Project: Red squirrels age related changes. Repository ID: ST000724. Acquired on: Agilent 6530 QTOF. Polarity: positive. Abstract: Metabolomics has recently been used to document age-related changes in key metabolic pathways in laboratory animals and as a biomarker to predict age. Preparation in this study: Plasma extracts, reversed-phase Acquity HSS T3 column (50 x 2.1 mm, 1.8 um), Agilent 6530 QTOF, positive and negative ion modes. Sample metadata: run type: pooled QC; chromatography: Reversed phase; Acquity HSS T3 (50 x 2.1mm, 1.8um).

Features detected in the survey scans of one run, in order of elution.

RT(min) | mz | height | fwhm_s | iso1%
24.04 | 877.552 | 6.6e3 | 3 | 31
24.04 | 790.538 | 5.9e3 | 7 | 59
24.04 | 174.958 | 5.2e3 | 6 | -
24.04 | 159.982 | 4.9e3 | 8 | -
24.04 | 167.009 | 4.0e3 | 6 | -
24.04 | 138.972 | 3.8e3 | 8 | -
24.04 | 133.931 | 3.1e3 | 5 | -
24.04 | 126.986 | 3.0e3 | 6 | -
24.04 | 176.953 | 2.9e3 | 7 | -
24.04 | 446.764 | 2.9e3 | 3 | -
24.04 | 113.975 | 2.9e3 | 7 | -
24.04 | 214.987 | 2.8e3 | 8 | -
24.04 | 101.965 | 6.5e3 | 7 | -
24.04 | 810.563 | 4.3e3 | 3 | 59
24.04 | 856.565 | 4.0e3 | 3 | -
24.04 | 691.574 | 4.0e3 | 3 | 46
24.04 | 714.542 | 3.0e3 | 6 | -
24.04 | 836.511 | 3.0e3 | 3 | -
24.04 | 846.527 | 2.8e3 | 4 | 57
24.05 | 476.314 | 5.9e3 | 4 | -
24.05 | 589.246 | 4.4e3 | 4 | 43
24.05 | 832.556 | 3.5e3 | 3 | -
24.05 | 788.025 | 2.7e3 | 4 | -
24.05 | 398.755 | 2.5e3 | 5 | -
24.06 | 749.036 | 6.0e3 | 5 | 97
24.06 | 761.033 | 5.6e3 | 3 | 104
24.06 | 758.022 | 4.3e3 | 3 | 62
24.06 | 752.040 | 3.7e3 | 5 | 129
24.06 | 770.533 | 3.5e3 | 4 | 40
24.06 | 770.022 | 3.0e3 | 6 | 71
24.06 | 807.542 | 2.7e3 | 2 | -
24.07 | 798.509 | 1.1e4 | 5 | 65
24.07 | 399.764 | 5.3e3 | 6 | -
24.07 | 759.553 | 4.1e3 | 5 | -
24.07 | 814.538 | 4.0e3 | 11 | 73
24.07 | 741.536 | 2.5e3 | 5 | -
24.08 | 401.763 | 1.0e4 | 6 | 48
24.08 | 792.550 | 9.1e3 | 7 | 74
24.08 | 776.577 | 8.0e3 | 5 | -
24.08 | 381.250 | 7.5e3 | 6 | -
24.08 | 728.552 | 6.7e3 | 6 | -
24.08 | 397.263 | 4.4e3 | 6 | -
24.08 | 844.505 | 2.9e3 | 5 | -
24.09 | 731.533 | 1.4e4 | 5 | 78
24.09 | 392.763 | 2.5e3 | 6 | 56
24.09 | 731.032 | 4.3e3 | 5 | -
24.09 | 730.032 | 2.4e3 | 5 | -
24.10 | 401.266 | 9.8e3 | 6 | -
24.10 | 379.253 | 5.0e3 | 6 | -
24.10 | 381.750 | 3.7e3 | 6 | -
24.10 | 728.029 | 3.6e3 | 4 | -
24.11 | 400.265 | 2.4e3 | 5 | -
24.12 | 434.760 | 6.0e3 | 6 | 19
24.12 | 786.037 | 3.5e3 | 5 | 132
24.13 | 434.763 | 5.9e3 | 4 | 20
24.14 | 403.754 | 5.9e3 | 3 | 53
24.14 | 909.530 | 4.0e3 | 3 | -
24.14 | 755.032 | 2.5e3 | 5 | 45
24.14 | 774.042 | 8.3e3 | 3 | 109
24.14 | 783.029 | 5.0e3 | 2 | 74
24.14 | 777.050 | 3.4e3 | 3 | 131
24.14 | 740.556 | 2.6e3 | 3 | 72
24.15 | 825.542 | 1.2e4 | 3 | 110
24.15 | 706.549 | 1.0e4 | 3 | 38
24.15 | 431.749 | 8.3e3 | 3 | 54
24.15 | 361.168 | 7.3e3 | 3 | 21
24.15 | 834.529 | 5.5e3 | 3 | 107
24.15 | 430.748 | 4.3e3 | 3 | 44
24.15 | 794.548 | 4.1e3 | 11 | -
24.15 | 890.519 | 3.5e3 | 3 | 60
24.15 | 908.495 | 3.4e3 | 3 | -
24.15 | 526.333 | 2.9e3 | 4 | -
24.15 | 616.263 | 2.6e3 | 12 | -
24.15 | 947.498 | 2.5e3 | 3 | 53
24.16 | 502.331 | 1.2e4 | 4 | 27
24.16 | 391.754 | 4.8e3 | 3 | 44
24.16 | 816.542 | 3.7e3 | 5 | 75
24.16 | 795.029 | 3.2e3 | 8 | -
24.16 | 809.010 | 2.6e3 | 4 | -
24.17 | 813.542 | 7.0e3 | 3 | 94
24.17 | 801.034 | 6.5e3 | 4 | -
24.17 | 804.039 | 4.2e3 | 4 | -
24.17 | 810.018 | 3.6e3 | 2 | -
24.17 | 765.533 | 3.4e3 | 5 | -
24.18 | 398.762 | 2.5e3 | 8 | -
24.20 | 786.578 | 3.8e3 | 2 | -
24.20 | 785.009 | 3.5e3 | 5 | -
24.24 | 788.534 | 1.5e4 | 6 | 107
24.24 | 740.527 | 1.3e4 | 5 | 48
24.24 | 775.528 | 8.6e3 | 5 | 80
24.24 | 797.521 | 7.3e3 | 6 | 90
24.24 | 714.506 | 2.9e3 | 3 | 46
24.25 | 406.740 | 1.1e4 | 7 | 45
24.25 | 762.523 | 4.4e3 | 6 | -
24.25 | 419.251 | 3.8e3 | 8 | -
24.25 | 810.024 | 3.6e3 | 5 | -
24.25 | 335.154 | 3.1e3 | 13 | -
24.25 | 812.026 | 2.9e3 | 5 | -
24.25 | 678.539 | 2.5e3 | 3 | 50
24.25 | 751.570 | 9.9e3 | 4 | 59
24.25 | 792.040 | 7.0e3 | 5 | 31
24.25 | 337.165 | 6.1e3 | 10 | 25
24.25 | 407.741 | 4.8e3 | 8 | 50
24.25 | 384.273 | 3.6e3 | 4 | 50
24.25 | 797.022 | 2.8e3 | 7 | -
24.26 | 140.995 | 9.8e3 | 9 | -
24.26 | 141.960 | 8.9e3 | 9 | -
24.26 | 367.336 | 5.4e3 | 5 | 35
24.26 | 824.571 | 4.9e3 | 4 | 57
24.26 | 803.556 | 3.6e3 | 6 | -
24.26 | 285.133 | 3.5e3 | 11 | 54
24.26 | 840.513 | 3.1e3 | 4 | -
24.26 | 846.540 | 3.0e3 | 5 | -
24.26 | 126.985 | 2.4e3 | 9 | -
24.27 | 615.263 | 5.9e3 | 5 | 44
24.27 | 173.961 | 5.1e3 | 9 | -
24.27 | 101.965 | 4.4e3 | 9 | -
24.27 | 142.990 | 4.2e3 | 8 | -
24.27 | 716.557 | 3.5e3 | 4 | -
24.27 | 167.009 | 3.1e3 | 4 | -
24.27 | 909.538 | 2.6e3 | 5 | 67
24.28 | 145.954 | 1.4e4 | 9 | 10
24.28 | 794.566 | 1.3e4 | 5 | 53
24.28 | 99.969 | 1.2e4 | 6 | -
24.28 | 856.582 | 9.9e3 | 8 | 60
24.28 | 127.957 | 6.4e3 | 6 | -
24.28 | 385.753 | 5.7e3 | 4 | 39
24.28 | 182.969 | 4.8e3 | 7 | -
24.28 | 878.566 | 4.7e3 | 3 | 51
24.28 | 159.983 | 3.6e3 | 7 | -
24.28 | 786.558 | 3.4e3 | 5 | -
24.28 | 174.958 | 3.2e3 | 5 | -
24.28 | 872.535 | 3.1e3 | 5 | 70
24.28 | 818.556 | 2.9e3 | 10 | 54
24.28 | 214.988 | 2.6e3 | 6 | -
24.28 | 862.512 | 2.5e3 | 6 | 57
24.28 | 138.972 | 2.5e3 | 6 | -
24.29 | 420.748 | 5.8e3 | 10 | 50
24.29 | 866.522 | 3.9e3 | 6 | 57
24.29 | 116.986 | 3.2e3 | 8 | -
24.29 | 790.554 | 3.1e3 | 8 | -
24.29 | 885.516 | 2.8e3 | 7 | -
24.29 | 777.033 | 2.6e3 | 5 | -
24.29 | 923.500 | 2.6e3 | 9 | 67
24.30 | 792.549 | 1.1e4 | 8 | 55
24.30 | 766.567 | 1.0e4 | 5 | -
24.30 | 372.273 | 7.0e3 | 4 | 53
24.30 | 811.530 | 5.1e3 | 7 | 53
24.30 | 884.496 | 3.9e3 | 6 | -
24.30 | 768.563 | 2.8e3 | 3 | -
24.30 | 886.508 | 2.5e3 | 9 | -
24.30 | 419.749 | 1.1e4 | 11 | 53
24.30 | 810.537 | 6.9e3 | 7 | -
24.30 | 763.051 | 4.5e3 | 3 | 99
24.30 | 418.748 | 3.8e3 | 12 | -
24.30 | 617.277 | 3.0e3 | 6 | 39
24.30 | 404.761 | 2.9e3 | 4 | -
24.31 | 504.346 | 4.4e3 | 5 | -
24.32 | 816.549 | 6.7e3 | 8 | 77
24.32 | 822.531 | 5.9e3 | 6 | 92
24.32 | 775.047 | 2.7e3 | 6 | 53
24.33 | 813.543 | 1.3e4 | 5 | 94
24.35 | 825.541 | 8.7e3 | 4 | 98
24.35 | 431.750 | 5.4e3 | 4 | -
24.35 | 385.168 | 4.4e3 | 4 | 21
24.35 | 835.029 | 4.1e3 | 4 | 84
24.35 | 815.556 | 3.2e3 | 6 | -
24.35 | 430.750 | 2.6e3 | 5 | 61
24.35 | 739.572 | 9.4e3 | 3 | -
24.35 | 435.769 | 5.0e3 | 3 | 48
24.35 | 378.272 | 3.7e3 | 3 | 46
24.35 | 836.540 | 2.8e3 | 5 | 68
24.35 | 755.590 | 2.6e3 | 3 | -
24.35 | 444.758 | 2.5e3 | 5 | 56
24.35 | 787.522 | 2.5e3 | 2 | -
24.36 | 823.531 | 5.5e3 | 8 | 78
24.36 | 432.755 | 4.0e3 | 6 | 44
24.36 | 818.050 | 2.6e3 | 5 | -
24.37 | 478.330 | 1.3e4 | 6 | 33
24.37 | 815.046 | 6.0e3 | 6 | 59
24.37 | 591.264 | 5.3e3 | 7 | 48
24.37 | 432.255 | 3.5e3 | 5 | -
24.38 | 361.168 | 6.8e3 | 3 | 18
24.38 | 810.026 | 3.5e3 | 3 | -
24.38 | 812.551 | 2.9e3 | 6 | -
24.39 | 801.540 | 1.5e4 | 4 | 98
24.39 | 811.029 | 7.1e3 | 4 | 50
24.41 | 790.042 | 3.8e3 | 3 | 40
24.41 | 790.557 | 3.5e3 | 5 | -
24.41 | 740.528 | 3.3e3 | 4 | 57
24.41 | 720.556 | 2.6e3 | 3 | 51
24.42 | 798.529 | 2.5e3 | 3 | -
24.50 | 777.541 | 1.5e4 | 4 | 88
24.50 | 833.588 | 1.4e4 | 6 | 34
24.50 | 716.523 | 7.7e3 | 4 | 45
24.50 | 787.030 | 5.7e3 | 4 | 100
24.50 | 478.331 | 1.1e4 | 4 | 30
24.50 | 790.546 | 6.7e3 | 5 | 50
24.50 | 591.263 | 5.2e3 | 4 | 42
24.50 | 407.749 | 5.2e3 | 4 | 48
